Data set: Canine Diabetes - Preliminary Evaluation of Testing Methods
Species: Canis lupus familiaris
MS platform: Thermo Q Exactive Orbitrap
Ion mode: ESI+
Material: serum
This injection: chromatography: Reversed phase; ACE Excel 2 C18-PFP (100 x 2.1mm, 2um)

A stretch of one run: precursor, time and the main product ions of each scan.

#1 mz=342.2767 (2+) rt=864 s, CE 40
58.9881:4
60.0810:8
67.0546:5
69.0699:8
82.0650:26
86.0964:46
87.9656:4
122.5307:4
124.9998:23
149.7300:4
155.8106:4
184.0733:100
262.2523:34
264.2691:19
463.3271:4
539.3014:4

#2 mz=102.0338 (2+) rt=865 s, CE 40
59.0606:23
60.0447:100
61.0399:9
61.0479:5

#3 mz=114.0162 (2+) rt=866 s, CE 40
59.5213:13
68.5263:7
71.0291:100
71.5296:15
74.0600:13
80.0346:30
82.5371:12
82.6366:7
90.0006:47
90.5022:9
91.0008:59
91.9998:8
99.0058:98
100.0062:47
119.9573:17
121.9572:14
121.9662:31
123.9642:16
135.4253:7
137.9674:14
152.0558:7
158.8181:6

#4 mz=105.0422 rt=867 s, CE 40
58.0655:14
60.0812:9
64.0159:100
105.0447:76

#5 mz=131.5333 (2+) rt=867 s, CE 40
78.9988:4
87.0040:4
88.0042:58
89.0021:14
97.0095:100
97.5115:5
98.0072:26
99.5120:23
100.5099:6
106.0146:16
107.0124:4
108.5174:12
109.5152:3
115.9640:20
116.9722:8
117.9593:5
133.9748:13
135.9697:4
138.9798:5

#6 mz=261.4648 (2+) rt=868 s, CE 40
60.6605:70
75.2895:74
81.0163:78
133.0614:71
134.1821:70
155.9758:100
196.5406:73
203.2264:70
203.8821:83
272.4472:73
277.8823:91
302.3114:74
433.5308:82

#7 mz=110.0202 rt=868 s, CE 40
59.9927:5
69.0449:6
71.9404:5
74.9973:8
84.0027:8
87.0039:100
88.0042:47
96.0095:31
96.0148:4
97.0096:70

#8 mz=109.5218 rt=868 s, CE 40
65.9922:4
71.9402:6
72.9370:5
74.9976:17
84.0027:13
86.0062:8
87.0040:100
90.9474:5
96.0092:29
98.0134:7

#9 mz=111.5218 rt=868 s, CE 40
88.0043:75
89.0021:26
97.0096:100
98.0073:52
106.0150:12
107.0124:7

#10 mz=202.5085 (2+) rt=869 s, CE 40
57.0781:75
64.4471:80
232.1939:83
268.9904:100
277.5816:77

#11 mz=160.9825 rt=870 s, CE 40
105.0536:74
120.0558:100

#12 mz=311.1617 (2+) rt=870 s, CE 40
53.9023:16
54.8901:17
55.0546:29
57.0702:100
69.0699:24
71.0857:20
72.4680:15
76.2491:18
78.3773:19
81.0698:35
83.0854:36
83.8689:14
85.1013:15
87.3022:17
88.8752:16
95.0855:24
97.1012:33
135.0438:17
148.1642:15
161.6304:17
171.7183:18

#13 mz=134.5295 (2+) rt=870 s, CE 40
80.9955:5
90.0007:55
91.0006:30
99.0059:100
99.5082:9
100.0057:63
101.5086:30
102.5086:18
108.0114:22
109.0111:12
110.5138:14
111.5140:10
113.0168:5
119.9571:19
120.9652:8
121.9570:11
122.9643:5
137.9673:13
139.9672:11

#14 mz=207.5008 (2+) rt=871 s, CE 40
68.9429:15
69.5906:4
84.9597:100
87.5357:3
90.3810:3
100.6796:4
102.9704:19
107.8579:3
115.9639:19
120.9813:6
125.9869:5
133.9744:7
143.9963:16
155.9751:8
161.3656:3
178.9907:4
180.8694:4
182.4439:4
357.1237:3

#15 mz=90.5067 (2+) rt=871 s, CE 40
51.1794:100
56.9821:94
58.0921:82
84.4561:90
125.8839:86

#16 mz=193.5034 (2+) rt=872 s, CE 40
55.9545:12
57.9890:10
58.0574:12
59.5091:12
84.9374:18
87.1710:10
92.0766:16
97.6933:12
100.3002:12
102.9482:80
103.6693:10
111.2251:12
120.9597:12
125.9637:30
135.0438:100
143.9748:41
155.1916:13
155.9745:86
156.9763:12
166.9915:12
178.9899:13

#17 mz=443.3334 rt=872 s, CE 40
57.0702:3
61.0803:2
65.9074:2
71.0730:3
86.0963:8
115.0641:2
146.9947:3
184.0725:3
256.9620:2
327.9196:3
346.3725:2
424.3974:4
425.3979:3
443.3321:100

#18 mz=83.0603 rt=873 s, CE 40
56.0498:73
83.0605:100

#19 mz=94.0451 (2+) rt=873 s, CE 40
53.4302:8
54.0341:53
59.5213:12
68.0495:16
71.0291:100
71.5296:10
80.0343:21
82.5369:17
96.0444:17
102.3449:9

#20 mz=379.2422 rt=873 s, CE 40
57.0702:100
75.8995:48
86.0965:64
89.0599:60
149.0227:82
184.0734:92

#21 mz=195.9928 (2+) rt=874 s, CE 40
51.9405:26
67.9350:13
68.9427:39
84.9378:11
85.9454:14
92.0755:14
95.0490:11
102.9481:49
103.9562:23
113.9640:13
120.9585:11
125.9639:61
126.9726:22
131.9741:11
142.9667:12
143.9747:34
149.9616:44
153.9592:11
155.9743:100
167.0713:11
167.9718:22
178.9916:42

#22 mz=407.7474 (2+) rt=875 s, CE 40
57.0700:14
64.8984:7
71.0731:8
71.0856:11
81.0698:8
82.0651:7
86.0964:100
124.9997:33
140.9850:7
142.9999:8
149.0228:23
163.0145:8
169.0153:8
184.0734:93
189.0052:12
264.2677:8
335.1666:9
381.1634:7
478.3267:38
479.3307:9
610.7477:7
762.6980:7

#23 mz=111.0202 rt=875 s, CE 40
87.0037:16
88.0040:80
89.0018:15
97.0095:100
98.0069:10
106.0146:30

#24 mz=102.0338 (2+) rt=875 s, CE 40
59.0607:23
60.0448:100
61.0399:9
61.0480:5

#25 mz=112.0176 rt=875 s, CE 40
51.8968:9
88.0041:59
89.0021:55
97.0096:100
98.0077:60
106.0146:13
107.0128:18

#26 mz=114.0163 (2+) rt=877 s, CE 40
59.2520:7
59.5213:13
68.8540:8
71.0290:100
72.9363:8
74.0601:17
77.3222:7
80.0341:36
82.5372:16
83.0602:13
90.0006:46
91.0008:65
99.0058:81
100.0057:58
102.5083:8
116.7974:10
119.9572:38
120.9649:8
121.9571:12
121.9659:27
123.9643:9
143.9355:8

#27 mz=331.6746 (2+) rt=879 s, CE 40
55.0546:14
57.0702:100
67.0543:25
69.0701:14
71.0856:56
81.0700:27
83.0856:14
85.1013:24
86.0965:47
95.0856:37
102.0911:29
104.1067:41
109.1014:15
124.9995:14
184.0730:34
199.9378:23
240.0998:40
256.0247:41
258.0012:25
272.9914:24
274.0349:22
314.0290:44

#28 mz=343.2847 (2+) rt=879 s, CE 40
51.1586:5
60.0811:7
62.0016:6
67.3427:5
68.8172:6
79.1280:5
82.0651:25
83.0854:6
86.0965:53
105.0333:36
124.9998:33
184.0733:100
185.0762:7
262.2523:10
264.2697:43
436.3717:6
501.4461:7

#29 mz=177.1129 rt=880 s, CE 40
62.9212:65
94.8999:100
127.1337:70
148.0867:90
171.9052:70

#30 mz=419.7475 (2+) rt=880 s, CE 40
61.7408:8
68.3847:8
71.0728:9
71.0858:10
72.7243:10
86.0965:100
92.0663:9
98.9842:10
117.7695:9
124.9997:34
130.2903:8
140.9848:11
157.0161:10
163.0159:14
184.0734:43
395.7375:10
478.3262:39
502.3315:13

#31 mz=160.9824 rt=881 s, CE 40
92.0791:63
120.0559:100
142.8459:63

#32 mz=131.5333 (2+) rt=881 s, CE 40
78.9988:3
87.0041:3
88.0043:64
89.0020:16
97.0095:100
97.5117:5
98.0072:27
99.5121:24
100.5100:6
106.0146:16
107.0122:4
108.5175:12
109.5154:3
115.9638:22
116.9719:10
117.9594:5
133.9745:16
135.9697:3
138.9796:4

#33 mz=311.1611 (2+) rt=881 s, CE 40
53.0643:65
57.0702:100
66.2471:70
69.0607:67
71.0854:92
194.5087:83
293.5313:86
409.7613:87

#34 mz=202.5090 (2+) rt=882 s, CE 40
125.7627:100
216.4054:78

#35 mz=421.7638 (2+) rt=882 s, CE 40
71.0730:15
71.0856:23
85.1007:13
86.0965:100
89.0596:16
91.8907:12
119.7514:11
124.9997:17
133.0861:18
152.4388:11
160.4692:11
163.0162:15
184.0733:59
189.0071:14
239.1472:12
310.4826:11
337.1672:13
343.2435:11
506.3602:21
509.7341:11
625.3138:11
638.2596:12

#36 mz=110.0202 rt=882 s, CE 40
87.0039:100
88.0041:45
96.0095:35
97.0096:68
98.0134:6

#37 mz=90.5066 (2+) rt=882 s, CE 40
58.7375:82
62.2231:79
62.7982:87
73.1228:95
83.5131:86
108.9266:98
157.8814:95
162.9268:100

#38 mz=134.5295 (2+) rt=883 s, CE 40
80.9954:5
90.0008:63
91.0006:33
99.0060:100
99.5074:7
100.0058:62
101.5085:26
102.5083:16
108.0114:15
109.0112:11
110.5139:11
111.5136:9
119.9574:20
120.9652:8
121.9569:10
121.9659:4
122.9644:4
137.9675:16
139.9668:9

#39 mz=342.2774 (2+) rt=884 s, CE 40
53.4609:5
54.0264:5
60.0810:6
67.0544:7
69.0696:5
71.0856:6
82.0648:20
86.0963:62
93.0700:8
95.0855:6
98.8538:5
105.0333:9
124.9997:31
125.9765:6
138.9104:5
184.0734:100
248.4955:5
262.2525:35
264.2675:19
301.1413:6
327.3323:5
663.2646:5

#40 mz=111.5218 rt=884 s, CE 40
88.0042:74
88.9126:6
89.0021:41
97.0095:100
98.0074:58
106.0150:9

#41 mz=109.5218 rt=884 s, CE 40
71.9402:8
74.9976:19
84.0028:16
86.0062:4
87.0040:100
96.0092:27
98.0136:8

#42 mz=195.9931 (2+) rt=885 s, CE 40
51.9403:19
67.9350:18
68.9429:41
84.9376:15
85.9456:14
95.0492:29
102.9482:61
103.9561:14
113.9639:12
118.9433:14
119.9511:16
120.9587:15
125.9639:54
126.9720:19
141.9594:13
143.9743:51
149.9608:42
155.9740:100
156.9741:11
167.9720:16
172.9780:12
178.9908:43

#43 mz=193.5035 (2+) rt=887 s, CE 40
65.4093:14
96.9375:18
101.9539:16
102.9482:78
107.0491:18
125.1064:17
125.9642:60
135.0437:88
143.9748:38
155.9744:100
178.9912:18
236.0219:19
259.6594:16
292.6059:17

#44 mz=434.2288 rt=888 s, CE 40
55.0545:4
59.0314:23
61.0107:23
62.9900:4
73.0470:8
75.0262:23
77.0055:3
77.0418:100
79.0210:30
83.0856:4
91.0573:57
93.0368:59
95.0158:9
100.0578:8
105.0731:11
114.0731:6
116.0525:5
119.0885:4
133.1044:3
195.0229:3
411.2131:20
434.2295:6

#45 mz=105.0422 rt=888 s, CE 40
58.0655:10
64.0160:100
96.0448:9
105.0447:85

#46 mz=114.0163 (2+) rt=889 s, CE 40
59.4989:8
69.2078:9
71.0292:100
74.0602:39
80.0343:18
90.0007:81
90.5023:10
91.0008:51
99.0059:96
100.0059:77
119.9571:34
121.9577:15
121.9663:38
136.5814:11
137.9683:9
141.2330:9
163.9390:9
214.0663:9

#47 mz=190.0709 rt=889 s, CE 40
62.9290:6
67.9350:9
91.0577:7
92.0829:15
107.0608:7
108.9040:10
120.9644:8
121.9660:25
149.0235:8
151.0250:11
167.0558:81
169.0347:100
170.0359:7

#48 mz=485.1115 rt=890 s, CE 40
89.0595:6
140.0341:5
446.7990:5
485.1140:100

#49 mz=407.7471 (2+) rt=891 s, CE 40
57.0702:22
60.0808:6
67.0542:5
69.0702:5
71.0731:10
71.0856:9
82.0652:6
86.0965:100
93.0368:9
98.9844:11
124.9997:26
140.9844:7
143.0006:7
163.0161:10
167.0347:6
184.0726:67
189.0061:10
262.2536:6
264.2698:6
337.1656:9
478.3262:49
479.3333:7

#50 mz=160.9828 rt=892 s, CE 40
51.1892:77
63.1920:83
67.2100:76
78.9304:94
90.6669:83
95.4654:72
112.4616:78
120.0552:100
127.7758:85
143.4837:77

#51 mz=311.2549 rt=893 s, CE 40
74.9659:24
107.0606:55
170.8093:27
183.1410:23
292.0260:28
311.2552:100

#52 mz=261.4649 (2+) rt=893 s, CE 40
51.7181:46
56.2072:42
58.4992:41
59.1030:43
61.5150:54
96.7889:53
127.5015:45
155.9743:100
182.3480:46
222.4350:46
224.2074:51

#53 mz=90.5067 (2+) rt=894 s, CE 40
60.7503:95
67.5321:100
105.1743:88
109.6649:98
147.6885:99

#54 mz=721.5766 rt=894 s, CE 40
56.0129:22
59.0607:31
184.0742:62
397.2753:62
584.2163:33
721.5705:100

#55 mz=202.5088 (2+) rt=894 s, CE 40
160.4268:100
227.5466:67
243.9851:74
260.8742:67

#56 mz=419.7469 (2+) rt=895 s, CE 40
67.0545:10
71.0731:10
80.8529:6
86.0963:100
106.5807:6
124.9998:30
131.0001:11
140.9844:6
163.0152:8
167.0003:10
172.5741:6
184.0732:39
189.0052:8
189.4382:6
271.8114:7
334.1673:8
478.3303:30
502.3273:10
504.3409:10
506.3516:8
693.6864:8
752.3309:7

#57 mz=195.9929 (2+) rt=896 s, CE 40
51.9404:17
67.9353:15
68.9429:48
71.9404:10
72.9375:10
83.9298:10
92.0837:22
95.0491:21
102.9485:54
103.9558:14
118.9432:10
125.9639:69
126.9720:19
131.9741:11
137.9630:11
142.9666:15
143.9747:42
144.9826:10
149.9615:44
155.9742:100
167.9710:15
178.9909:52

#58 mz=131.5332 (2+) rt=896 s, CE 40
78.9989:3
88.0043:63
89.0020:16
97.0095:100
97.5113:5
98.0072:27
99.5120:23
100.5101:6
106.0146:16
107.0124:5
108.5174:12
109.5153:4
115.9638:22
116.9719:8
117.9594:5
133.9744:14
135.9698:4
138.9798:4

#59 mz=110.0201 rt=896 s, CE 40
69.0451:10
74.9978:9
84.0030:11
87.0040:97
88.0042:71
96.0091:13
97.0097:100

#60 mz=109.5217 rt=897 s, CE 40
69.0449:9
71.9402:7
72.9372:5
74.9977:21
84.0029:19
86.0065:6
87.0039:100
95.0114:5
96.0093:25
98.0135:10

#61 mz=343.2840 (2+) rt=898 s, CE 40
60.0812:7
66.7393:5
74.0131:5
81.0701:6
82.0651:24
86.0966:49
91.6270:5
124.9996:43
184.0731:100
264.2681:44
282.6513:6
338.2943:6
378.5163:6

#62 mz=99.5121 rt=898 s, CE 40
56.0496:55
57.0449:61
58.0653:100
59.0606:40
59.8968:38
72.0442:71
82.0649:64
83.0131:55
83.0859:57

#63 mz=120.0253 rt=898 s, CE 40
60.0447:100
93.0449:15
